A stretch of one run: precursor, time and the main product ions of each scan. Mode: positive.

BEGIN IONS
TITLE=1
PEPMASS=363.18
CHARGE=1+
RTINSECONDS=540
363.179 100
285.148 32
345.171 28
331.154 26
257.155 25
317.175 22
229.123 22
243.138 22
313.142 20
303.160 20
211.149 19
271.134 19
197.133 18
225.128 18
345.208 17
187.112 17
299.164 17
211.112 16
END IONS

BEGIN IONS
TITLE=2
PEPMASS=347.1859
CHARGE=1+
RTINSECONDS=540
347.185 100
329.175 41
301.180 32
287.165 31
269.155 30
311.163 29
315.159 27
283.168 25
227.107 21
171.117 21
209.133 19
157.102 19
255.138 18
241.159 18
223.148 17
199.112 17
159.117 16
269.117 16
END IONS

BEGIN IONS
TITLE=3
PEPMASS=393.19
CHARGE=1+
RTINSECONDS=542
255.138 100
315.158 96
333.169 95
361.164 83
273.148 81
301.142 80
343.154 74
259.133 65
283.133 65
287.163 65
241.123 64
161.097 62
199.112 61
375.179 59
215.107 55
217.122 55
171.117 55
347.186 55
END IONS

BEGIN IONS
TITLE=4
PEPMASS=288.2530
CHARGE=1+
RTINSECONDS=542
288.253 100
116.071 52
102.055 19
270.242 4
210.222 2
86.060 1
270.157 1
115.091 1
247.134 1
194.841 1
272.734 1
193.102 1
129.941 1
END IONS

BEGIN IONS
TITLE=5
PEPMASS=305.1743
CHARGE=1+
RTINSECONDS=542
305.174 100
179.071 89
287.164 86
259.170 44
245.154 35
157.101 31
199.148 27
159.117 25
199.112 25
119.086 24
241.159 23
107.086 23
171.117 22
245.118 21
269.153 21
185.096 21
213.127 20
287.200 20
END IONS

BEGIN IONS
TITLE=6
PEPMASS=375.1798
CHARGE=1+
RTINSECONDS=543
375.179 100
297.148 10
343.154 9
315.157 8
301.142 8
283.132 8
357.170 8
255.139 7
183.117 7
157.102 7
241.123 6
269.154 6
159.117 6
171.117 6
107.086 6
329.175 6
227.107 6
223.112 5
END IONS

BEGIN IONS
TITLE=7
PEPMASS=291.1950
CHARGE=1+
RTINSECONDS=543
273.185 100
291.195 41
231.175 31
255.175 16
229.159 13
175.112 12
203.143 12
171.117 9
213.164 9
133.101 9
231.139 8
211.149 7
119.086 5
215.144 5
107.085 5
185.133 5
95.049 5
189.128 5
END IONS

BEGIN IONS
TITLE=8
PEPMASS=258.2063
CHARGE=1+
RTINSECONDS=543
226.181 100
180.175 21
163.148 19
181.159 10
81.070 8
173.133 8
95.086 7
107.086 7
121.101 6
83.086 6
97.101 5
198.185 4
208.170 3
93.070 3
111.081 3
258.206 3
97.065 2
191.143 2
END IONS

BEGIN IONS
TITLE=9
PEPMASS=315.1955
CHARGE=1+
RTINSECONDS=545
297.185 100
315.195 44
251.180 18
159.117 13
119.086 9
133.101 7
279.174 7
209.133 7
269.190 7
171.117 5
157.102 5
241.097 5
237.165 5
253.196 5
145.101 4
107.085 4
195.117 4
241.196 4
END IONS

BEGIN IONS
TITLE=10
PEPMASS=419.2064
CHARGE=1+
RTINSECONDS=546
419.208 100
401.196 19
387.179 18
295.169 15
341.175 14
327.159 14
281.154 13
323.164 12
119.086 12
241.123 7
215.108 7
225.128 7
133.102 7
173.133 7
197.133 7
309.147 7
93.070 7
227.108 7
END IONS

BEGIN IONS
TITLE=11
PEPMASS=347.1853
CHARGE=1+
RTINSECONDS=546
347.186 100
301.180 48
255.174 44
283.169 34
183.117 25
159.117 22
171.117 18
199.112 17
239.180 16
329.175 16
185.096 15
213.128 14
187.112 14
257.190 14
231.102 13
287.164 13
269.154 13
227.108 11
END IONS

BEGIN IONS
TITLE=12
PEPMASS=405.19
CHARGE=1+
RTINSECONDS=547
405.190 100
373.164 11
267.138 9
387.218 9
285.148 9
253.123 9
327.159 9
119.086 8
95.086 8
215.108 8
239.144 8
123.080 8
81.070 7
161.096 7
369.207 7
195.118 7
299.165 7
387.177 6
END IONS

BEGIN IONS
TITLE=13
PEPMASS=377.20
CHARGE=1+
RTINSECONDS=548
377.196 100
359.186 44
299.163 43
345.170 41
327.159 38
317.175 38
331.191 37
271.133 33
281.154 32
285.149 31
271.169 30
285.112 30
171.117 29
157.101 28
253.159 27
211.112 26
173.097 26
107.085 25
END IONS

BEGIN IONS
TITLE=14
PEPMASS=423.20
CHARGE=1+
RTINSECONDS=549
345.172 100
331.154 89
313.144 85
387.179 84
121.101 76
391.177 47
133.101 47
119.086 45
123.080 44
267.139 42
109.065 42
327.159 40
185.133 40
271.133 40
225.129 39
157.102 39
81.070 39
303.159 39
END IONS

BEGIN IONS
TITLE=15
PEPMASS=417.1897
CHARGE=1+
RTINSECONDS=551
417.190 100
399.218 7
171.118 6
357.170 6
105.070 6
311.165 6
209.134 4
353.175 4
339.160 4
157.102 4
297.149 3
119.086 3
109.065 3
385.203 3
107.086 3
223.113 3
145.102 3
229.123 3
END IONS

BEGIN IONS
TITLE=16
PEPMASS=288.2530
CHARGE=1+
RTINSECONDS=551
88.076 100
227.201 58
288.254 40
106.086 23
END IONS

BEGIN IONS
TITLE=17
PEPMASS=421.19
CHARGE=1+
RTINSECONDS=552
389.157 100
269.153 90
389.198 77
269.117 76
385.160 73
343.191 72
311.163 66
361.165 65
225.128 63
255.139 61
343.156 59
237.127 41
325.180 39
215.107 39
107.086 38
173.096 37
119.086 37
329.138 37
END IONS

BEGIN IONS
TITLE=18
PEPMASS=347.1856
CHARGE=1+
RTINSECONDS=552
347.185 100
329.175 48
301.180 35
269.154 28
283.169 27
315.159 23
287.164 23
119.086 19
157.102 19
185.133 19
121.101 19
183.118 18
227.107 18
241.160 18
173.097 18
241.123 18
173.133 17
107.086 17
END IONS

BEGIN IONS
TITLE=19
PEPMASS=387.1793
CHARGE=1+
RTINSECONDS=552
387.179 100
369.205 8
281.154 8
327.159 8
133.101 7
355.154 7
187.112 7
341.212 6
109.065 4
323.201 4
149.096 4
105.070 4
183.117 4
119.086 4
249.128 4
369.167 4
309.183 4
309.149 3
END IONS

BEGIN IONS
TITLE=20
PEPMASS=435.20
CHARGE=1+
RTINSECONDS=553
435.201 100
157.102 9
357.171 8
173.096 7
339.195 6
121.102 5
357.209 5
403.174 5
315.160 4
343.155 4
109.065 4
213.129 4
189.091 4
105.070 4
237.129 4
119.086 4
223.149 4
171.118 4
END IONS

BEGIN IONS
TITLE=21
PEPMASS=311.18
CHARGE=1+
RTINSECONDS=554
209.118 100
237.112 74
255.123 16
153.055 9
293.175 7
191.107 6
181.050 5
111.044 4
181.123 3
163.112 2
219.102 2
125.060 1
145.101 1
83.049 1
END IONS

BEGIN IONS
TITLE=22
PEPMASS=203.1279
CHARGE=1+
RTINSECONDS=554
125.096 100
97.101 81
203.128 34
107.086 29
83.086 20
135.081 19
153.091 17
157.122 8
79.054 7
93.070 7
81.070 5
171.102 5
189.113 5
157.102 4
175.112 4
161.096 3
159.118 2
185.096 2
END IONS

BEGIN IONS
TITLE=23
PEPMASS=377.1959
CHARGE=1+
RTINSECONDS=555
377.197 100
327.159 43
299.164 42
359.186 41
285.148 41
345.170 40
239.144 33
317.175 32
267.138 31
257.154 30
281.153 29
345.134 28
271.170 27
119.086 27
243.138 26
341.174 25
285.113 25
157.102 25
END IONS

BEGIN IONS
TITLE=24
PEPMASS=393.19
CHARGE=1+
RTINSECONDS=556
393.193 100
255.138 23
361.163 23
301.143 22
283.133 21
273.149 21
315.158 20
333.171 20
121.101 18
343.154 17
375.180 17
241.123 17
81.070 17
269.154 17
171.117 17
375.217 16
119.086 16
159.118 16
END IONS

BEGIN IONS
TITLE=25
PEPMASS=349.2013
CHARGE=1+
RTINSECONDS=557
257.154 100
349.201 75
303.195 71
331.191 70
285.185 62
229.122 49
313.179 43
203.108 40
173.096 38
271.168 38
275.164 37
317.138 37
197.133 36
271.135 36
183.117 35
211.149 34
243.138 33
219.102 32
END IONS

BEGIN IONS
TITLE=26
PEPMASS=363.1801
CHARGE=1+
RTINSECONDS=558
363.179 100
243.138 29
285.148 28
345.169 26
331.153 25
257.154 25
303.159 24
271.133 22
229.123 20
303.122 20
285.185 19
171.117 18
345.207 18
183.117 18
157.101 18
197.132 18
149.096 18
225.128 17
END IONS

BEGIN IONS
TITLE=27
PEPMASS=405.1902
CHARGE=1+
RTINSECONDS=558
405.190 100
373.205 17
373.163 15
281.154 14
91.054 14
93.070 13
387.217 13
119.086 13
355.191 13
81.070 12
225.128 11
299.165 11
197.132 10
327.196 10
313.144 10
107.086 10
345.170 10
133.101 9
END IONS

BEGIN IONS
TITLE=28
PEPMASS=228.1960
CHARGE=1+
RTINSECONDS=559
95.086 100
175.148 72
109.101 66
81.070 39
83.086 36
193.159 34
97.101 29
133.101 20
119.086 16
228.197 13
93.070 13
147.117 12
111.081 12
137.096 10
151.148 10
211.170 10
123.117 10
97.065 9
END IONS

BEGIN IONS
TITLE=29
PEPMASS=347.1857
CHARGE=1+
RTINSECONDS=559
347.185 100
329.175 38
269.153 35
287.164 25
301.180 24
315.159 21
283.169 20
209.133 19
227.144 18
329.212 17
195.117 16
109.101 16
157.101 16
185.133 16
95.086 15
213.127 15
133.101 15
107.086 14
END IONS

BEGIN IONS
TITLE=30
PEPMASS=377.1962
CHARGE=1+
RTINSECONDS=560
377.195 100
359.186 32
299.164 30
345.170 30
271.169 28
317.175 27
197.133 26
257.152 26
285.149 24
145.102 23
327.160 21
171.117 20
121.101 20
257.118 19
239.144 19
313.179 19
281.154 18
119.086 18
END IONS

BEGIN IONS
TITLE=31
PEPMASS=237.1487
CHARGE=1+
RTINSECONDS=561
113.023 100
237.149 22
125.133 15
137.060 10
85.029 9
155.070 8
83.086 7
109.065 5
219.139 5
95.086 4
121.101 4
131.034 3
125.096 2
173.132 2
177.127 2
191.143 1
159.117 1
109.102 1
END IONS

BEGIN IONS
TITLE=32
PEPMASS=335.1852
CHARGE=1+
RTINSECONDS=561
335.185 100
257.155 51
215.107 48
275.164 45
317.175 39
303.160 36
275.129 35
289.180 30
243.102 29
119.086 28
243.139 28
171.117 27
159.118 26
187.113 26
145.101 26
173.133 25
215.144 24
229.123 23
END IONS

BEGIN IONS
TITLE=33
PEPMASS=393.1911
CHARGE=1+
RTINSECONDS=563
393.197 100
361.163 28
315.159 26
255.139 23
241.123 22
227.143 21
213.128 21
273.150 20
361.203 19
283.133 18
375.219 17
301.144 17
333.170 17
185.096 16
227.107 16
95.086 16
375.179 16
269.154 15
END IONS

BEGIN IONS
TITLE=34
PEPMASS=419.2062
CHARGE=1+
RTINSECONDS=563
401.195 100
341.176 99
387.180 80
295.171 73
133.102 65
121.101 64
359.186 62
281.153 62
159.081 58
299.164 55
105.070 51
369.168 45
157.102 39
267.138 38
159.117 36
109.101 35
107.086 35
285.148 35
END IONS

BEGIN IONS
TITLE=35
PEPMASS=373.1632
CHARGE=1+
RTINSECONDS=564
373.163 100
341.137 42
355.191 6
327.196 5
295.170 4
313.179 4
313.143 4
341.174 4
187.112 3
281.156 2
295.134 2
159.081 2
253.158 2
253.123 2
267.175 2
133.101 2
173.096 2
197.133 2
END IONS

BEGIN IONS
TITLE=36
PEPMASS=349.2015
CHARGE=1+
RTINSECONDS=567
349.202 100
317.176 71
271.169 62
331.190 55
289.180 52
285.186 51
243.140 51
187.113 51
183.117 49
271.133 48
215.107 47
289.144 47
229.123 47
145.101 46
185.133 43
317.139 42
171.117 41
313.179 41
END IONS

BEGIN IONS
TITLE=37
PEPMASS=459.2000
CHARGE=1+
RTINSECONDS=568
459.194 100
230.248 93
441.228 12
427.172 9
109.101 5
321.186 5
157.101 4
119.086 4
121.101 4
381.209 4
201.128 4
107.086 4
395.219 4
131.086 4
105.070 4
145.102 3
281.117 3
171.118 3
END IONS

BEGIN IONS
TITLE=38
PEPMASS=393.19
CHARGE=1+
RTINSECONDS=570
393.192 100
241.123 22
185.133 22
361.163 21
343.153 21
105.070 20
133.101 20
283.133 19
171.117 19
233.118 18
301.144 18
255.138 16
199.112 16
213.128 16
375.217 15
333.171 15
315.159 15
187.112 15
END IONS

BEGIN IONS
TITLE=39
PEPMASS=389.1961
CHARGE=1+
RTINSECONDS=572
389.194 100
357.170 16
371.186 15
311.164 13
269.154 11
329.174 10
333.136 10
209.133 9
283.169 9
343.192 8
297.148 8
223.149 8
95.086 7
293.154 7
107.086 7
237.128 7
187.112 7
297.184 7
END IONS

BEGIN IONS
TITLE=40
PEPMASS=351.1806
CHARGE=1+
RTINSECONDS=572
251.127 100
83.049 64
167.071 53
301.143 49
219.102 49
273.148 46
319.154 45
333.205 40
231.138 38
291.159 38
109.065 31
213.128 30
241.123 30
171.117 29
147.117 29
181.086 29
185.133 28
107.086 28
END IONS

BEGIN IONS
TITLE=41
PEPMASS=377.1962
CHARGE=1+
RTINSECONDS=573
377.195 100
299.164 34
345.170 32
257.153 27
359.185 26
317.176 23
285.149 23
271.170 22
267.139 22
215.107 20
157.101 19
211.148 18
211.112 18
327.158 18
183.117 17
197.132 17
133.101 17
243.102 16
END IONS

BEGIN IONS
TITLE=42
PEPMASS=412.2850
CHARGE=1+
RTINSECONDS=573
112.076 100
394.275 71
96.081 61
119.086 45
371.185 41
93.070 39
147.117 34
269.190 30
188.107 29
107.086 28
204.103 28
363.182 27
121.101 25
145.101 25
157.102 25
81.070 23
159.117 23
283.205 23
END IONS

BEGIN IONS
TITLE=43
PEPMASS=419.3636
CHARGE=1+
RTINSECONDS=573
384.327 100
105.070 65
131.086 40
117.070 30
401.354 29
145.102 15
355.301 13
341.177 13
387.180 11
95.086 11
159.117 10
171.117 10
157.102 9
185.133 9
109.101 9
107.086 9
419.362 8
81.070 8
END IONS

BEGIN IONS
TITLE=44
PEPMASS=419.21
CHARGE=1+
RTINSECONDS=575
419.205 100
384.328 15
105.070 13
281.154 11
387.179 11
131.086 11
159.117 10
157.102 9
107.086 9
359.186 9
145.101 9
95.086 9
109.065 9
383.183 8
143.086 8
263.144 8
401.237 8
173.133 8
END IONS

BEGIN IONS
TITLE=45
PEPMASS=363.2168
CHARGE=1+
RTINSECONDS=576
331.190 100
345.207 76
285.185 58
363.218 28
149.097 23
331.154 21
313.179 20
243.139 19
171.117 16
225.164 16
271.169 16
285.149 15
303.195 15
257.154 13
119.086 13
243.175 12
183.117 12
271.134 12
END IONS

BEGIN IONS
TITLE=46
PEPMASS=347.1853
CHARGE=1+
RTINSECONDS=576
347.184 100
269.153 28
287.164 23
329.175 21
227.108 20
301.179 19
227.144 17
255.137 17
107.086 15
171.117 14
315.158 14
209.133 13
283.168 13
133.102 13
213.128 13
199.112 11
297.147 11
185.132 11
END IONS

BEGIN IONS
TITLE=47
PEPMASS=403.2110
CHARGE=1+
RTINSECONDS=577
403.211 100
371.185 16
385.201 14
343.191 13
133.101 12
325.180 12
283.132 11
107.086 11
357.206 11
311.164 11
119.086 10
161.097 10
251.144 9
157.102 9
269.153 6
187.112 6
367.191 6
109.102 5
END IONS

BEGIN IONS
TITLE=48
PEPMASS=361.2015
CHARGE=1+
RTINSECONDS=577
361.201 100
343.191 40
329.175 38
283.170 34
301.179 33
311.162 29
269.154 27
241.122 25
159.117 22
145.102 21
301.144 21
315.196 20
255.138 20
171.117 18
121.101 18
95.086 18
157.102 18
107.086 18
END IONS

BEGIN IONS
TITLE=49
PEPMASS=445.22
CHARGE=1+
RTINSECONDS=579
427.211 100
413.195 89
173.133 82
161.097 81
133.101 78
105.070 75
123.080 74
107.086 46
119.086 45
353.176 45
307.169 42
163.075 39
385.202 39
95.086 38
215.108 38
149.096 37
223.149 36
251.143 36
END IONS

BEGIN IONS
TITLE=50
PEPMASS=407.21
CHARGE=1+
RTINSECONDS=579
407.212 100
297.148 21
197.133 18
315.160 17
329.175 17
109.065 16
107.086 14
227.107 14
375.179 14
389.196 14
157.102 14
183.117 14
301.143 14
269.154 13
255.139 13
119.085 12
133.102 12
287.162 12
END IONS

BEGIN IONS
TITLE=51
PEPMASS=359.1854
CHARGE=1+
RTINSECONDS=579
359.184 100
299.164 18
239.143 16
327.159 16
281.153 16
341.175 14
119.086 14
267.139 13
211.148 13
133.101 11
313.179 11
211.112 11
225.128 11
341.212 11
197.133 11
257.154 10
107.086 10
157.102 9
END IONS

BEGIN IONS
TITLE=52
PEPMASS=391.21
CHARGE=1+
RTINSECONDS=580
149.024 100
391.212 17
167.034 9
359.188 8
313.180 7
373.203 6
341.176 6
197.133 5
229.123 5
157.102 5
299.165 5
331.193 4
355.191 4
133.102 4
171.118 4
95.086 4
183.118 4
145.102 4
END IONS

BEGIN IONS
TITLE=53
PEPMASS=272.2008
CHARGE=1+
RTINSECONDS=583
272.201 100
214.159 31
174.128 22
199.136 13
215.167 7
200.144 1
172.112 1
158.097 1
197.133 1
132.081 1
198.127 1
257.174 1
END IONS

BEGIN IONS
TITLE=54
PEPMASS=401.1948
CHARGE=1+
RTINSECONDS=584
401.194 100
355.228 7
309.149 5
383.224 5
135.081 5
93.070 5
369.169 5
341.176 5
119.086 5
323.165 5
171.117 5
107.086 5
211.113 5
157.101 4
337.215 4
115.087 3
217.123 3
95.086 3
END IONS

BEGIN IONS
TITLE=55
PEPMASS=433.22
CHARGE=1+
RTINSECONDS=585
433.224 100
401.196 14
199.112 10
145.102 10
93.070 9
119.086 9
415.216 7
281.152 6
107.086 6
173.097 6
171.117 6
253.122 6
309.148 6
197.134 5
157.101 5
369.207 5
227.108 5
355.193 5
END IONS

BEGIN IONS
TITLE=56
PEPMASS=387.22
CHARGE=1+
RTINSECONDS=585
387.217 100
369.205 17
309.185 16
327.195 14
355.153 13
119.086 12
355.190 12
107.086 12
327.157 11
267.138 7
95.086 7
133.101 7
309.150 6
183.117 6
323.201 6
109.065 6
217.124 6
195.118 6
END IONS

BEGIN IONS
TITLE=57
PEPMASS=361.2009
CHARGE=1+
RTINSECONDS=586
361.201 100
329.175 28
283.170 26
343.191 18
311.164 17
269.154 16
223.149 15
301.179 14
255.138 13
171.117 13
325.180 12
119.086 12
287.163 12
241.123 12
329.138 11
195.118 11
255.176 11
199.112 11
END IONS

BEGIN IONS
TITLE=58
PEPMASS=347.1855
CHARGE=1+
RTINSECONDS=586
347.185 100
315.159 46
287.164 40
301.180 33
269.154 30
329.175 27
227.144 26
157.102 24
255.138 23
213.128 23
241.160 23
107.086 22
185.133 22
171.117 21
283.170 21
93.070 20
209.133 20
227.107 19
END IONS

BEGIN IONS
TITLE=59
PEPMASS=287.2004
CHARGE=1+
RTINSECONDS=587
287.201 100
255.175 17
257.190 10
171.117 8
227.144 8
185.133 7
269.154 7
165.128 7
227.107 7
241.160 6
199.112 6
227.180 5
121.101 5
157.102 5
269.190 5
213.164 4
119.086 4
133.102 4
END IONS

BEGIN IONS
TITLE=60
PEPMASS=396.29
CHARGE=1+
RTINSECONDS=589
96.081 100
136.076 72
94.065 54
378.280 48
93.070 41
355.189 36
121.101 36
121.065 34
188.107 29
108.081 28
107.086 25
133.102 25
119.086 24
157.102 24
347.186 23
81.070 20
379.213 20
269.190 19
END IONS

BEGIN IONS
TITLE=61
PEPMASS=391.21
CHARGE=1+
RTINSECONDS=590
149.024 100
391.210 25
359.184 10
167.034 8
313.180 7
281.153 7
373.202 6
299.165 6
331.191 5
355.190 5
225.129 5
95.086 5
199.112 4
331.154 4
285.185 4
171.117 4
253.159 4
327.159 3
END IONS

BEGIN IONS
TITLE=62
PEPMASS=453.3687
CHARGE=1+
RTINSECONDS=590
210.186 100
227.212 25
417.188 8
435.359 7
453.367 6
156.042 6
226.181 6
95.086 5
209.201 5
81.070 4
418.333 3
417.346 3
105.070 2
121.101 2
93.070 2
109.102 2
151.076 2
147.117 2
END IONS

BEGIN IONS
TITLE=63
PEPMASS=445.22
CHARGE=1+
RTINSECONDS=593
413.195 100
109.101 91
395.183 90
135.081 84
105.070 45
187.112 44
119.086 43
133.102 42
171.117 42
145.101 41
93.070 41
161.096 40
385.164 38
367.229 37
427.251 36
109.065 36
339.159 35
81.070 35
END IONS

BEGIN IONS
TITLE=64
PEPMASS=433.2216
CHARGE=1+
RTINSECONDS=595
401.196 100
373.201 78
107.086 68
313.143 68
109.102 49
95.086 44
281.154 43
145.102 43
159.117 42
355.229 42
397.160 41
415.207 40
187.113 40
201.091 39
173.096 38
157.101 37
111.081 36
185.096 35
END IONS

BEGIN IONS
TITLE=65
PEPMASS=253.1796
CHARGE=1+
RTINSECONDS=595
197.118 100
141.055 41
179.107 18
253.180 17
97.029 8
123.044 7
151.113 3
95.049 3
137.096 2
99.044 2
113.060 2
95.086 2
109.101 1
81.034 1
END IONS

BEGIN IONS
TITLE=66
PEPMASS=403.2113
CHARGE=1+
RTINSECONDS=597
403.210 100
371.187 15
105.070 10
95.086 8
385.239 8
81.070 8
145.101 8
283.169 8
385.198 7
325.180 7
343.191 7
357.207 5
311.165 5
237.164 5
121.102 4
93.070 4
223.150 4
119.086 4
END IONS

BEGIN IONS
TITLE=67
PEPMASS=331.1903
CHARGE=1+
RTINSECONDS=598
331.190 100
285.185 41
313.180 41
253.159 26
229.123 24
239.143 23
299.165 23
95.085 20
271.169 20
271.132 19
157.101 19
197.133 18
169.101 16
281.154 16
145.102 16
107.086 16
211.148 16
119.085 15
END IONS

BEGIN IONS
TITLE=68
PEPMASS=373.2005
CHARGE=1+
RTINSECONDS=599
373.200 100
341.175 14
313.180 12
253.159 9
211.112 9
239.143 9
355.190 9
145.101 8
107.086 8
355.227 7
341.143 7
313.146 6
105.070 5
119.086 5
295.169 5
281.154 5
121.102 5
267.174 5
END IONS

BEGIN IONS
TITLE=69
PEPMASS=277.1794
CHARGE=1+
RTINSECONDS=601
165.055 100
147.044 67
221.118 54
203.107 22
277.180 7
259.170 6
217.123 2
171.117 2
119.049 2
107.085 1
105.070 1
157.101 1
95.085 1
217.159 1
END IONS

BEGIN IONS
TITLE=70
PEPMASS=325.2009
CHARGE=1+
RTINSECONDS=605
209.118 100
237.112 85
269.138 18
153.055 9
293.175 7
111.044 6
191.107 5
181.050 5
325.203 4
219.102 3
115.039 3
181.122 3
251.126 2
163.112 2
125.060 1
149.096 1
163.039 1
END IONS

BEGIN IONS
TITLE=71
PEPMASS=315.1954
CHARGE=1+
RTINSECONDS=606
315.195 100
297.185 39
109.101 37
269.190 26
255.140 23
241.123 18
255.175 18
157.102 18
121.101 17
227.144 17
95.086 16
185.097 15
197.133 14
149.060 14
195.117 14
171.117 13
265.217 13
241.158 13
END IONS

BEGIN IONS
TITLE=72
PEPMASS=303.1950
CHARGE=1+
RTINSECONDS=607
121.101 100
303.195 53
191.107 40
275.201 38
257.190 32
243.175 30
173.096 29
163.112 23
171.117 21
203.143 17
271.170 15
285.185 15
149.096 15
177.127 13
183.117 12
225.164 11
229.160 11
165.128 11
END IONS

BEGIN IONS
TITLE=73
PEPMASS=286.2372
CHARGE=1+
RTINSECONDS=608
156.102 100
128.107 45
174.113 17
286.240 5
227.201 1
END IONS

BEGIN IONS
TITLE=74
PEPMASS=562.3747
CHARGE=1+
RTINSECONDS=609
104.107 100
562.375 80
132.102 17
86.097 3
END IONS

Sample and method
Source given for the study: environmental samples
Instrument: Q Exactive
Study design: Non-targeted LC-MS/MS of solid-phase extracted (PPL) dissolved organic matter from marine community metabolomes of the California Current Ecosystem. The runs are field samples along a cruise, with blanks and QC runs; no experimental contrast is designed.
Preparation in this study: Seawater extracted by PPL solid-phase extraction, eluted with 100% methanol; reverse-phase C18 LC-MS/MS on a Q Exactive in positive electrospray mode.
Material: seawater dissolved organic matter
Latitude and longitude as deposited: 34.85 N, 121.43 W
Method: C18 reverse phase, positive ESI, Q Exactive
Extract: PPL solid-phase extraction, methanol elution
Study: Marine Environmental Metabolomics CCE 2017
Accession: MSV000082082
